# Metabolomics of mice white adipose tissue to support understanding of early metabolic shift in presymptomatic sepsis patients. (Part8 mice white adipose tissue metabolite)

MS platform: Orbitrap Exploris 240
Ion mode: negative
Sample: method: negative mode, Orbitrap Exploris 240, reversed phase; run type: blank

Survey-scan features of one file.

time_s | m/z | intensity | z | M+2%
534 | 155.897 | 4.3e4 | - | -
534 | 136.984 | 4.0e4 | - | -
534 | 133.904 | 3.9e4 | - | -
534 | 172.894 | 3.2e4 | - | -
534 | 654.805 | 3.0e4 | - | -
534 | 164.836 | 4.6e4 | - | -
534 | 398.887 | 3.2e4 | - | -
534 | 557.814 | 3.1e4 | - | -
535 | 102.933 | 8.3e4 | - | -
535 | 678.796 | 3.1e4 | - | -
535 | 327.906 | 2.9e4 | - | -
535 | 333.864 | 2.9e4 | - | -
536 | 198.932 | 5.5e4 | - | -
536 | 256.868 | 3.7e4 | - | -
536 | 357.922 | 3.4e4 | - | -
536 | 132.923 | 3.2e4 | - | -
536 | 292.883 | 3.0e4 | - | -
536 | 513.960 | 1.0e5 | - | -
536 | 525.986 | 8.7e4 | - | -
536 | 519.996 | 7.9e4 | - | -
536 | 222.901 | 5.3e4 | - | -
536 | 83.931 | 4.6e4 | - | -
536 | 285.853 | 4.0e4 | - | -
536 | 171.947 | 3.8e4 | - | -
536 | 218.868 | 3.5e4 | - | -
536 | 284.878 | 3.5e4 | - | -
536 | 598.854 | 3.2e4 | - | -
536 | 173.876 | 3.2e4 | - | -
536 | 597.790 | 2.5e4 | - | -
537 | 600.008 | 1.2e5 | - | -
537 | 518.041 | 1.1e5 | - | -
537 | 503.066 | 6.5e4 | - | -
537 | 534.968 | 5.9e4 | - | -
537 | 118.993 | 4.2e4 | - | -
537 | 483.792 | 4.1e4 | - | -
537 | 227.901 | 3.9e4 | - | -
537 | 617.768 | 3.8e4 | - | -
537 | 519.778 | 3.6e4 | - | -
537 | 147.942 | 2.9e4 | - | -
537 | 790.696 | 2.9e4 | - | -
537 | 244.884 | 2.8e4 | - | -
538 | 204.018 | 5.0e4 | - | -
538 | 474.192 | 3.6e4 | - | -
538 | 477.778 | 3.4e4 | - | -
538 | 323.169 | 3.4e4 | - | -
538 | 624.707 | 3.2e4 | - | -
538 | 488.808 | 2.7e4 | - | -
538 | 525.087 | 9.6e4 | - | -
538 | 219.951 | 9.4e4 | - | -
538 | 318.798 | 4.4e4 | - | -
538 | 365.884 | 3.7e4 | - | -
538 | 221.842 | 3.6e4 | - | -
538 | 608.735 | 3.4e4 | - | -
538 | 603.031 | 2.9e4 | - | -
538 | 464.164 | 2.8e4 | - | -
538 | 231.939 | 2.7e4 | - | -
539 | 447.144 | 1.1e5 | - | -
539 | 396.146 | 1.1e5 | - | -
539 | 661.062 | 6.4e4 | - | -
539 | 593.074 | 6.3e4 | - | -
539 | 266.896 | 4.3e4 | - | -
539 | 187.889 | 3.1e4 | - | -
539 | 162.934 | 2.9e4 | - | -
540 | 102.934 | 7.7e4 | - | -
540 | 283.856 | 4.5e4 | - | -
540 | 165.844 | 4.2e4 | - | -
540 | 175.961 | 4.1e4 | - | -
540 | 237.873 | 3.9e4 | - | -
540 | 514.894 | 3.8e4 | - | -
540 | 251.938 | 3.7e4 | - | -
540 | 320.834 | 3.6e4 | - | -
540 | 204.974 | 3.3e4 | - | -
540 | 188.888 | 2.8e4 | - | -
540 | 177.952 | 2.6e4 | - | -
540 | 114.949 | 3.2e4 | - | -
540 | 251.915 | 3.2e4 | - | -
540 | 147.939 | 2.9e4 | - | -
540 | 182.902 | 2.9e4 | - | -
540 | 146.884 | 2.9e4 | - | -
541 | 309.857 | 4.0e4 | - | -
541 | 576.862 | 3.8e4 | - | -
541 | 217.859 | 2.8e4 | - | -
542 | 530.867 | 6.4e4 | - | -
542 | 517.779 | 3.8e4 | - | -
542 | 325.907 | 3.8e4 | - | -
542 | 673.742 | 3.2e4 | - | -
542 | 159.008 | 2.9e4 | - | -
542 | 119.033 | 2.7e4 | - | -
542 | 160.977 | 4.9e4 | - | -
542 | 339.807 | 4.4e4 | - | -
542 | 89.941 | 3.4e4 | - | -
542 | 159.887 | 3.1e4 | - | -
543 | 216.870 | 4.1e4 | - | -
543 | 214.880 | 3.5e4 | - | -
543 | 189.940 | 3.1e4 | - | -
543 | 126.905 | 2.9e4 | - | -
543 | 102.934 | 8.7e4 | - | -
543 | 410.098 | 7.5e4 | - | -
543 | 400.069 | 6.8e4 | - | -
543 | 380.922 | 4.2e4 | - | -
543 | 293.179 | 4.1e4 | - | -
543 | 464.803 | 3.8e4 | - | -
543 | 256.868 | 3.7e4 | - | -
543 | 468.816 | 3.2e4 | - | -
544 | 431.107 | 6.9e4 | - | -
544 | 511.828 | 4.7e4 | - | -
544 | 206.855 | 3.9e4 | - | -
544 | 414.851 | 3.6e4 | - | -
544 | 217.872 | 3.0e4 | - | -
545 | 434.137 | 7.7e4 | - | -
545 | 421.188 | 6.5e4 | - | -
545 | 738.022 | 6.1e4 | - | -
545 | 438.178 | 6.1e4 | - | -
545 | 191.932 | 5.8e4 | - | -
545 | 407.879 | 3.7e4 | - | -
545 | 147.939 | 3.6e4 | - | -
545 | 306.908 | 3.6e4 | - | -
545 | 452.923 | 3.3e4 | - | -
545 | 444.878 | 2.8e4 | - | -
545 | 550.125 | 9.8e4 | - | -
545 | 444.166 | 7.7e4 | - | -
545 | 476.104 | 7.3e4 | - | -
545 | 498.104 | 7.0e4 | - | -
545 | 490.169 | 6.5e4 | - | -
545 | 417.208 | 6.2e4 | - | -
545 | 147.947 | 5.4e4 | - | -
545 | 593.100 | 5.0e4 | - | -
545 | 492.167 | 4.9e4 | - | -
545 | 499.130 | 4.8e4 | - | -
545 | 531.139 | 3.5e4 | - | -
545 | 209.929 | 2.8e4 | - | -
546 | 98.939 | 1.1e5 | - | -
546 | 134.895 | 9.7e4 | - | -
546 | 171.947 | 4.8e4 | - | -
546 | 402.867 | 4.7e4 | - | -
546 | 390.873 | 4.5e4 | - | -
546 | 342.854 | 4.5e4 | - | -
546 | 142.929 | 4.2e4 | - | -
546 | 385.163 | 3.7e4 | - | -
546 | 672.780 | 3.6e4 | - | -
546 | 510.133 | 3.2e4 | - | -
546 | 201.867 | 3.1e4 | - | -
546 | 197.924 | 2.8e4 | - | -
546 | 199.851 | 2.6e4 | - | -
547 | 455.188 | 5.0e4 | - | -
548 | 524.189 | 6.2e4 | - | -
548 | 263.866 | 3.7e4 | - | -
549 | 522.192 | 1.1e5 | - | -
549 | 555.227 | 5.6e4 | - | -
549 | 545.198 | 5.4e4 | - | -
549 | 673.742 | 3.6e4 | - | -
549 | 204.974 | 3.3e4 | - | -
549 | 130.984 | 3.2e4 | - | -
549 | 458.862 | 4.3e4 | - | -
549 | 464.803 | 4.1e4 | - | -
549 | 327.906 | 3.4e4 | - | -
549 | 324.908 | 3.3e4 | - | -
549 | 165.844 | 3.1e4 | - | -
549 | 538.826 | 3.1e4 | - | -
550 | 539.825 | 4.1e4 | - | -
550 | 271.228 | 4.0e4 | - | -
550 | 184.890 | 3.4e4 | - | -
550 | 100.953 | 3.4e4 | - | -
550 | 532.789 | 2.9e4 | - | -
550 | 225.905 | 2.6e4 | - | -
550 | 392.894 | 2.5e4 | - | -
551 | 541.824 | 4.0e4 | - | -
551 | 238.858 | 3.7e4 | - | -
551 | 214.880 | 3.6e4 | - | -
551 | 157.863 | 3.4e4 | - | -
551 | 165.894 | 3.2e4 | - | -
551 | 535.807 | 3.1e4 | - | -
551 | 567.157 | 6.3e4 | - | -
551 | 259.872 | 3.7e4 | - | -
551 | 173.876 | 3.4e4 | - | -
551 | 756.740 | 3.3e4 | - | -
551 | 237.873 | 3.2e4 | - | -
551 | 402.851 | 2.9e4 | - | -
551 | 230.905 | 2.9e4 | - | -
551 | 464.164 | 2.8e4 | - | -
552 | 557.202 | 1.0e5 | - | -
552 | 506.205 | 9.7e4 | - | -
552 | 219.951 | 9.2e4 | - | -
552 | 327.831 | 5.4e4 | - | -
552 | 294.880 | 5.1e4 | - | -
552 | 171.879 | 4.6e4 | - | -
552 | 117.000 | 4.2e4 | - | -
552 | 278.890 | 4.0e4 | - | -
552 | 162.933 | 3.7e4 | - | -
552 | 602.765 | 3.5e4 | - | -
552 | 251.915 | 3.2e4 | - | -
552 | 211.911 | 3.2e4 | - | -
552 | 166.920 | 3.0e4 | - | -
552 | 147.935 | 2.9e4 | - | -
552 | 324.847 | 2.5e4 | - | -
553 | 406.121 | 4.7e4 | - | -
553 | 660.824 | 4.5e4 | - | -
553 | 224.909 | 4.3e4 | - | -
553 | 654.805 | 4.3e4 | - | -
553 | 160.893 | 4.1e4 | - | -
553 | 346.863 | 3.7e4 | - | -
553 | 228.897 | 3.7e4 | - | -
553 | 355.850 | 3.4e4 | - | -
553 | 159.008 | 2.9e4 | - | -
553 | 177.952 | 2.7e4 | - | -
553 | 416.150 | 5.7e4 | - | -
553 | 121.923 | 4.2e4 | - | -
553 | 274.960 | 3.5e4 | - | -
553 | 678.796 | 3.2e4 | - | -
553 | 320.833 | 3.1e4 | - | -
553 | 276.896 | 3.0e4 | - | -
553 | 221.843 | 2.8e4 | - | -
553 | 217.859 | 2.6e4 | - | -
554 | 172.909 | 3.8e4 | - | -
554 | 285.853 | 2.5e4 | - | -
555 | 610.810 | 6.3e4 | - | -
555 | 141.868 | 3.3e4 | - | -
555 | 407.879 | 3.2e4 | - | -
555 | 411.881 | 6.6e4 | - | -
555 | 669.749 | 4.8e4 | - | -
555 | 191.946 | 3.0e4 | - | -
555 | 608.735 | 2.8e4 | - | -
555 | 209.928 | 2.5e4 | - | -
556 | 418.130 | 1.2e5 | - | -
556 | 699.962 | 1.1e5 | - | -
556 | 510.133 | 9.8e4 | - | -
556 | 470.074 | 9.8e4 | - | -
556 | 431.107 | 8.2e4 | - | -
556 | 520.162 | 7.8e4 | - | -
556 | 423.075 | 7.2e4 | - | -
556 | 476.088 | 6.9e4 | - | -
556 | 490.132 | 6.5e4 | - | -
556 | 402.066 | 6.1e4 | - | -
556 | 436.046 | 6.0e4 | - | -
556 | 434.049 | 6.0e4 | - | -
556 | 461.178 | 5.8e4 | - | -
556 | 191.932 | 5.7e4 | - | -
556 | 738.768 | 5.0e4 | - | -
556 | 624.707 | 4.6e4 | - | -
556 | 87.925 | 4.4e4 | - | -
556 | 496.790 | 4.4e4 | - | -
556 | 463.890 | 4.4e4 | - | -
556 | 214.926 | 3.7e4 | - | -
556 | 822.728 | 3.6e4 | - | -
556 | 389.176 | 3.2e4 | - | -
556 | 302.874 | 2.9e4 | - | -
557 | 102.934 | 7.4e4 | - | -
557 | 564.060 | 5.8e4 | - | -
557 | 482.101 | 4.0e4 | - | -
557 | 147.942 | 3.7e4 | - | -
557 | 672.781 | 3.6e4 | - | -
557 | 159.887 | 3.1e4 | - | -
557 | 452.923 | 2.7e4 | - | -
557 | 385.163 | 2.6e4 | - | -
557 | 250.884 | 4.4e4 | - | -
558 | 348.839 | 2.8e4 | - | -
558 | 538.826 | 2.7e4 | - | -
559 | 250.145 | 8.6e4 | - | -
559 | 257.920 | 5.0e4 | - | -
559 | 404.954 | 3.9e4 | - | -
559 | 171.947 | 3.0e4 | - | -
559 | 530.792 | 4.3e4 | - | -
559 | 408.843 | 3.0e4 | - | -
560 | 371.291 | 5.2e4 | - | -
560 | 365.884 | 3.6e4 | - | -
560 | 535.807 | 3.6e4 | - | -
560 | 392.894 | 3.5e4 | - | -
560 | 184.890 | 3.2e4 | - | -
560 | 630.764 | 3.0e4 | - | -
561 | 454.135 | 3.5e4 | - | -
561 | 146.884 | 3.2e4 | - | -
561 | 602.766 | 3.1e4 | - | -
561 | 186.114 | 3.0e4 | - | -
561 | 219.950 | 1.1e5 | - | -
561 | 657.749 | 5.0e4 | - | -
561 | 398.887 | 4.7e4 | - | -
561 | 173.876 | 4.5e4 | - | -
561 | 766.697 | 3.7e4 | - | -
561 | 350.858 | 2.9e4 | - | -
561 | 130.939 | 2.7e4 | - | -
562 | 321.872 | 3.6e4 | - | -
562 | 327.906 | 3.5e4 | - | -
562 | 230.905 | 3.3e4 | - | -
562 | 790.694 | 2.9e4 | - | -
562 | 539.826 | 2.6e4 | - | -
563 | 217.872 | 3.2e4 | - | -
563 | 451.808 | 3.0e4 | - | -
563 | 134.988 | 3.0e4 | - | -
563 | 187.097 | 2.8e4 | - | -
563 | 178.960 | 2.8e4 | - | -
563 | 233.890 | 2.7e4 | - | -
563 | 231.939 | 2.7e4 | - | -
563 | 126.905 | 3.1e4 | - | -
564 | 104.929 | 4.1e4 | - | -
564 | 507.876 | 4.1e4 | - | -
564 | 541.824 | 3.8e4 | - | -
564 | 325.907 | 3.7e4 | - | -
564 | 165.844 | 3.4e4 | - | -
564 | 330.899 | 3.2e4 | - | -
564 | 260.902 | 2.6e4 | - | -
564 | 175.910 | 6.0e4 | - | -
564 | 426.829 | 4.3e4 | - | -
564 | 860.678 | 3.1e4 | - | -
564 | 191.946 | 3.0e4 | - | -
564 | 355.849 | 2.7e4 | - | -
565 | 464.803 | 3.9e4 | - | -
565 | 538.801 | 3.7e4 | - | -
565 | 344.864 | 3.4e4 | - | -
565 | 394.818 | 3.0e4 | - | -
565 | 120.908 | 2.7e4 | - | -
566 | 492.195 | 9.6e4 | - | -
566 | 361.166 | 7.0e4 | - | -
566 | 378.157 | 6.6e4 | - | -
566 | 231.871 | 5.0e4 | - | -
566 | 289.895 | 4.9e4 | - | -
566 | 83.931 | 4.7e4 | - | -
566 | 502.224 | 4.3e4 | - | -
566 | 320.834 | 3.5e4 | - | -
566 | 505.173 | 3.4e4 | - | -
566 | 228.897 | 3.3e4 | - | -
566 | 330.827 | 2.7e4 | - | -
566 | 212.921 | 5.6e4 | - | -
566 | 127.942 | 5.6e4 | - | -
566 | 171.947 | 5.2e4 | - | -
566 | 407.879 | 4.1e4 | - | -
566 | 203.074 | 4.1e4 | - | -
566 | 673.742 | 4.0e4 | - | -
566 | 223.951 | 4.0e4 | - | -
566 | 202.929 | 3.9e4 | - | -
566 | 271.874 | 3.8e4 | - | -
566 | 222.841 | 3.6e4 | - | -
566 | 86.947 | 3.4e4 | - | -
566 | 181.908 | 2.8e4 | - | -
567 | 482.166 | 1.0e5 | - | -
567 | 539.102 | 9.4e4 | - | -
567 | 484.163 | 6.7e4 | - | -
567 | 162.934 | 4.0e4 | - | -
567 | 617.769 | 3.8e4 | - | -
567 | 238.858 | 3.8e4 | - | -
567 | 415.318 | 3.5e4 | - | -
567 | 244.884 | 3.0e4 | - | -
567 | 177.952 | 2.8e4 | - | -
568 | 471.115 | 1.2e5 | - | -
568 | 219.951 | 1.1e5 | - | -
568 | 461.159 | 9.9e4 | - | -
568 | 675.078 | 8.6e4 | - | -
568 | 607.090 | 7.7e4 | - | -
568 | 410.162 | 7.5e4 | - | -
568 | 137.896 | 2.9e4 | - | -
568 | 236.920 | 2.8e4 | - | -
568 | 538.827 | 4.5e4 | - | -
568 | 529.147 | 4.3e4 | - | -
568 | 611.718 | 4.2e4 | - | -
568 | 189.940 | 3.9e4 | - | -
568 | 246.908 | 3.6e4 | - | -
568 | 494.192 | 3.4e4 | - | -
568 | 617.046 | 3.1e4 | - | -
568 | 119.033 | 2.8e4 | - | -
568 | 209.928 | 2.6e4 | - | -
568 | 128.871 | 2.5e4 | - | -
569 | 151.884 | 7.2e4 | - | -
569 | 316.801 | 6.1e4 | - | -
569 | 666.060 | 5.9e4 | - | -
569 | 124.891 | 4.6e4 | - | -
569 | 178.904 | 4.4e4 | - | -
569 | 380.922 | 3.9e4 | - | -
569 | 142.929 | 3.0e4 | - | -
569 | 482.811 | 2.9e4 | - | -
570 | 114.949 | 4.1e4 | - | -
570 | 159.887 | 3.6e4 | - | -
570 | 308.864 | 3.6e4 | - | -
570 | 426.104 | 3.1e4 | - | -
570 | 455.142 | 2.9e4 | - | -
570 | 404.954 | 3.9e4 | - | -
570 | 591.762 | 3.5e4 | - | -
570 | 235.827 | 3.4e4 | - | -
570 | 225.905 | 3.3e4 | - | -
570 | 146.884 | 3.3e4 | - | -
570 | 147.935 | 3.0e4 | - | -
570 | 262.859 | 2.8e4 | - | -
570 | 148.939 | 2.7e4 | - | -
570 | 197.808 | 2.6e4 | - | -
571 | 219.951 | 1.0e5 | - | -
571 | 544.819 | 5.2e4 | - | -
571 | 131.944 | 4.5e4 | - | -
571 | 188.888 | 4.4e4 | - | -
571 | 132.923 | 4.1e4 | - | -
571 | 284.878 | 3.8e4 | - | -
571 | 302.875 | 3.8e4 | - | -
571 | 201.867 | 3.7e4 | - | -
571 | 285.853 | 3.5e4 | - | -
571 | 417.849 | 3.5e4 | - | -
571 | 672.780 | 3.3e4 | - | -
571 | 165.894 | 2.9e4 | - | -
571 | 260.902 | 2.9e4 | - | -
572 | 422.230 | 3.1e4 | - | -
572 | 101.981 | 3.8e4 | - | -
572 | 105.017 | 3.6e4 | - | -
572 | 218.952 | 3.4e4 | - | -
572 | 517.779 | 3.2e4 | - | -
